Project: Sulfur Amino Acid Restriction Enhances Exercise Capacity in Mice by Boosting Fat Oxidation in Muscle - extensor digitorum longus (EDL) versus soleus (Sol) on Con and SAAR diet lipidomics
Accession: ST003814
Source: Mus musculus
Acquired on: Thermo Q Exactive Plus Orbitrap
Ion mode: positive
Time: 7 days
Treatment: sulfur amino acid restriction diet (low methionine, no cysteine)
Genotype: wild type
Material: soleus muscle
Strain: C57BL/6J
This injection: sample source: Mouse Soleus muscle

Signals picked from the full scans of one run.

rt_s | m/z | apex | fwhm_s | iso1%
377 | 339.180 | 4.2e5 | 18 | -
378 | 506.295 | 2.8e6 | 53 | 24
378 | 580.332 | 2.6e6 | 49 | 30
378 | 316.247 | 2.0e6 | 11 | -
378 | 432.295 | 2.0e6 | 56 | 18
378 | 424.305 | 1.6e6 | 19 | 26
378 | 376.232 | 1.4e6 | 74 | -
378 | 804.421 | 1.1e6 | 28 | 38
378 | 474.269 | 8.2e5 | 100 | -
378 | 380.227 | 6.1e5 | 36 | -
378 | 354.299 | 5.2e5 | 7 | -
378 | 440.336 | 5.1e5 | 11 | -
378 | 587.303 | 4.9e5 | 39 | -
378 | 510.317 | 3.6e5 | 14 | -
379 | 515.246 | 2.9e6 | 21 | 23
379 | 663.319 | 2.2e6 | 25 | 32
379 | 730.385 | 2.0e6 | 29 | 34
379 | 478.264 | 1.7e6 | 43 | -
379 | 647.324 | 1.4e6 | 38 | -
379 | 573.287 | 1.3e6 | 57 | -
379 | 275.164 | 1.2e6 | 22 | -
379 | 626.337 | 1.0e6 | 45 | -
379 | 473.178 | 8.7e5 | 21 | -
379 | 398.289 | 7.4e5 | 82 | -
379 | 567.356 | 7.0e5 | 25 | -
379 | 800.426 | 5.0e5 | 42 | -
379 | 513.266 | 4.5e5 | 45 | -
381 | 396.274 | 1.3e6 | 17 | -
381 | 499.251 | 1.1e6 | 61 | -
381 | 562.322 | 1.1e6 | 75 | -
381 | 580.368 | 1.1e6 | 57 | -
381 | 378.248 | 9.8e5 | 22 | -
381 | 450.321 | 9.8e5 | 17 | -
381 | 640.389 | 9.7e5 | 43 | -
381 | 504.280 | 9.6e5 | 67 | -
381 | 784.432 | 7.3e5 | 50 | -
381 | 726.390 | 7.3e5 | 53 | -
381 | 517.262 | 6.0e5 | 17 | -
381 | 790.442 | 5.2e5 | 33 | -
381 | 627.297 | 4.2e5 | 10 | -
381 | 664.353 | 4.1e5 | 29 | -
381 | 735.340 | 4.1e5 | 15 | -
382 | 450.269 | 2.7e6 | 36 | 20
382 | 638.374 | 1.5e6 | 66 | 37
382 | 586.343 | 1.5e6 | 18 | -
382 | 524.270 | 1.1e6 | 40 | -
382 | 652.353 | 1.1e6 | 59 | -
382 | 430.243 | 9.4e5 | 39 | -
382 | 304.211 | 7.1e5 | 22 | -
382 | 634.343 | 6.0e5 | 71 | -
382 | 604.353 | 6.0e5 | 10 | -
382 | 401.216 | 5.1e5 | 35 | -
382 | 271.153 | 4.7e5 | 6 | -
382 | 758.416 | 4.4e5 | 17 | -
382 | 795.397 | 4.2e5 | 8 | -
382 | 652.317 | 4.0e5 | 15 | -
382 | 513.230 | 3.8e5 | 25 | -
384 | 592.368 | 3.0e6 | 25 | 28
384 | 566.353 | 2.3e6 | 25 | -
384 | 622.343 | 1.7e6 | 74 | -
384 | 325.200 | 1.6e6 | 63 | -
384 | 552.301 | 1.6e6 | 38 | -
384 | 536.306 | 1.6e6 | 59 | 26
384 | 712.411 | 1.0e6 | 54 | 40
384 | 684.379 | 9.3e5 | 50 | -
384 | 740.442 | 8.9e5 | 54 | -
384 | 721.361 | 8.4e5 | 28 | -
384 | 686.395 | 8.3e5 | 29 | -
384 | 560.342 | 7.7e5 | 84 | -
384 | 588.374 | 7.6e5 | 60 | -
384 | 616.353 | 7.0e5 | 29 | -
384 | 515.284 | 6.2e5 | 38 | -
384 | 540.337 | 5.7e5 | 14 | -
384 | 708.379 | 5.6e5 | 64 | -
384 | 618.348 | 5.5e5 | 68 | -
384 | 654.405 | 5.4e5 | 53 | -
384 | 613.361 | 5.2e5 | 24 | -
384 | 660.379 | 4.8e5 | 14 | -
384 | 393.231 | 4.6e5 | 25 | -
384 | 642.333 | 4.3e5 | 7 | -
384 | 446.238 | 4.0e5 | 19 | -
384 | 648.328 | 4.0e5 | 6 | -
384 | 503.341 | 3.8e5 | 14 | -
385 | 512.306 | 2.9e6 | 19 | 25
385 | 490.301 | 2.3e6 | 64 | 26
385 | 474.306 | 1.6e6 | 99 | 28
385 | 666.405 | 1.6e6 | 57 | 42
385 | 542.316 | 1.5e6 | 26 | -
385 | 530.317 | 1.4e6 | 14 | -
385 | 576.374 | 1.4e6 | 82 | 32
385 | 590.353 | 1.3e6 | 79 | -
385 | 446.274 | 1.2e6 | 88 | -
385 | 429.248 | 1.2e6 | 10 | -
385 | 486.306 | 9.1e5 | 52 | -
385 | 490.337 | 9.0e5 | 60 | -
385 | 594.384 | 8.7e5 | 24 | -
385 | 624.394 | 8.2e5 | 39 | -
385 | 502.301 | 8.0e5 | 87 | -
385 | 564.374 | 7.2e5 | 52 | -
385 | 321.206 | 7.0e5 | 91 | -
385 | 327.180 | 6.9e5 | 36 | -
385 | 661.303 | 6.3e5 | 36 | -
385 | 367.211 | 6.3e5 | 92 | -
385 | 441.248 | 6.0e5 | 71 | -
385 | 646.379 | 6.0e5 | 79 | -
385 | 494.332 | 5.7e5 | 24 | -
385 | 279.159 | 5.6e5 | 13 | -
385 | 526.321 | 5.4e5 | 18 | -
385 | 337.200 | 5.4e5 | 99 | -
385 | 444.259 | 5.4e5 | 56 | -
385 | 411.237 | 5.1e5 | 8 | -
385 | 650.337 | 4.7e5 | 53 | -
385 | 782.416 | 4.7e5 | 38 | -
385 | 570.348 | 4.5e5 | 15 | -
385 | 714.426 | 4.4e5 | 22 | -
385 | 428.264 | 4.3e5 | 21 | -
385 | 558.326 | 4.2e5 | 18 | -
385 | 560.306 | 4.0e5 | 46 | -
385 | 510.327 | 3.8e5 | 8 | -
385 | 668.421 | 3.7e5 | 17 | -
386 | 636.358 | 1.2e6 | 73 | 35
386 | 710.395 | 1.0e6 | 59 | -
386 | 472.290 | 9.1e5 | 86 | -
386 | 631.331 | 6.1e5 | 46 | -
386 | 858.468 | 4.2e5 | 26 | -
386 | 499.289 | 4.2e5 | 36 | -
388 | 550.358 | 1.3e6 | 32 | -
388 | 634.379 | 8.9e5 | 66 | -
388 | 557.293 | 5.9e5 | 46 | -
388 | 381.226 | 5.0e5 | 99 | -
388 | 705.367 | 4.6e5 | 36 | -
388 | 684.416 | 4.5e5 | 45 | -
388 | 478.338 | 4.4e5 | 56 | -
388 | 743.309 | 4.0e5 | 10 | -
389 | 468.280 | 2.4e6 | 17 | 17
389 | 456.279 | 2.2e6 | 14 | -
389 | 738.354 | 1.0e6 | 29 | -
389 | 442.279 | 7.7e5 | 102 | -
389 | 496.311 | 7.4e5 | 32 | -
389 | 867.418 | 6.7e5 | 15 | -
389 | 724.447 | 6.0e5 | 60 | -
389 | 443.225 | 5.8e5 | 18 | -
389 | 524.342 | 4.4e5 | 10 | -
391 | 255.159 | 1.8e6 | 11 | -
391 | 446.311 | 1.5e6 | 52 | -
391 | 520.311 | 1.4e6 | 99 | -
391 | 936.500 | 1.3e6 | 18 | 45
391 | 552.337 | 1.2e6 | 85 | -
391 | 516.353 | 1.1e6 | 72 | -
391 | 520.348 | 1.1e6 | 38 | -
391 | 466.300 | 8.9e5 | 24 | -
391 | 620.327 | 6.4e5 | 70 | -
391 | 464.321 | 5.8e5 | 22 | -
391 | 360.274 | 5.7e5 | 6 | -
391 | 415.232 | 5.1e5 | 7 | -
391 | 654.333 | 5.0e5 | 53 | -
391 | 434.310 | 5.0e5 | 25 | -
391 | 438.321 | 4.9e5 | 49 | -
391 | 602.353 | 4.8e5 | 92 | -
391 | 397.221 | 4.6e5 | 14 | -
392 | 862.463 | 2.7e6 | 18 | 40
392 | 376.211 | 1.9e6 | 22 | -
392 | 382.243 | 1.8e6 | 17 | -
392 | 364.232 | 1.4e6 | 22 | -
392 | 548.343 | 1.4e6 | 89 | -
392 | 414.284 | 1.4e6 | 42 | -
392 | 548.306 | 1.4e6 | 86 | -
392 | 328.211 | 9.0e5 | 13 | -
392 | 343.187 | 8.5e5 | 7 | -
392 | 307.190 | 8.5e5 | 82 | -
392 | 420.295 | 7.7e5 | 28 | -
392 | 588.337 | 5.1e5 | 91 | -
392 | 921.508 | 4.5e5 | 8 | -
393 | 488.321 | 1.8e6 | 49 | -
393 | 793.382 | 1.1e6 | 20 | 41
393 | 562.358 | 1.1e6 | 74 | -
393 | 514.337 | 9.8e5 | 59 | -
393 | 518.296 | 7.2e5 | 82 | -
393 | 604.332 | 6.8e5 | 79 | -
393 | 662.410 | 5.8e5 | 73 | -
393 | 406.279 | 5.3e5 | 28 | -
393 | 396.310 | 4.5e5 | 13 | -
393 | 608.400 | 4.4e5 | 20 | -
393 | 708.453 | 4.2e5 | 31 | -
395 | 846.468 | 1.6e6 | 28 | 42
395 | 384.273 | 1.4e6 | 13 | -
395 | 452.285 | 6.1e5 | 27 | -
395 | 440.300 | 5.8e5 | 53 | -
395 | 816.458 | 4.6e5 | 8 | -
395 | 665.394 | 4.0e5 | 46 | -
396 | 772.432 | 2.3e6 | 33 | -
396 | 442.316 | 2.1e6 | 32 | 23
396 | 360.237 | 2.1e6 | 17 | -
396 | 388.268 | 2.1e6 | 20 | 24
396 | 416.300 | 1.8e6 | 21 | -
396 | 462.269 | 1.4e6 | 70 | -
396 | 502.337 | 1.4e6 | 71 | -
396 | 460.326 | 1.2e6 | 47 | -
396 | 625.362 | 1.1e6 | 39 | -
396 | 756.437 | 1.1e6 | 63 | 38
